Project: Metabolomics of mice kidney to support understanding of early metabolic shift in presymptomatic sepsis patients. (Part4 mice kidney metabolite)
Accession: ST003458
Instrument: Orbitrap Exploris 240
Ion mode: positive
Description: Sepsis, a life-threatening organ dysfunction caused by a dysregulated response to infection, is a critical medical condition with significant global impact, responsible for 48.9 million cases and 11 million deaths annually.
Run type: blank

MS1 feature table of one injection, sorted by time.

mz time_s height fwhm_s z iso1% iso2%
199.126 488 1.1e5 9 - - -
167.143 488 1.0e5 7 - - -
215.093 488 9.1e4 12 - - -
254.248 489 4.2e5 3 - - -
294.206 489 3.5e5 3 - - -
253.141 489 2.8e5 5 - - -
237.185 489 2.6e5 16 - - -
149.060 489 2.5e5 3 - - -
294.183 489 2.1e5 3 - - -
239.201 489 2.0e5 8 - - -
197.190 489 1.2e5 7 - - -
85.065 489 1.2e5 40 - - -
299.162 489 1.2e5 3 - - -
139.075 489 9.5e4 7 - - -
194.151 490 1.7e5 3 - - -
186.222 490 1.6e5 3 - - -
387.193 490 3.8e5 3 - - -
182.009 490 2.2e5 3 - - -
195.174 490 9.1e4 4 - - -
131.961 490 9.0e4 13 - - -
300.202 490 8.9e4 3 - - -
233.190 491 1.2e5 3 - - -
413.266 491 1.2e5 15 - - -
252.172 492 2.9e5 3 - - -
451.353 492 2.7e5 3 - - -
219.138 492 1.8e5 3 - - -
223.075 493 3.2e5 3 - - -
344.243 493 2.5e5 3 - - -
356.186 493 2.1e5 4 - - -
363.100 493 2.0e5 5 - - -
358.222 493 2.0e5 3 - - -
263.889 494 1.2e5 38 - - -
125.096 494 1.1e5 11 - - -
291.253 494 8.8e4 6 - - -
146.081 494 8.7e4 4 - - -
427.267 494 8.2e4 7 - - -
129.127 494 3.4e5 3 - - -
225.132 494 1.1e5 15 - - -
366.865 494 1.0e5 43 - - -
263.082 495 5.0e5 4 - - -
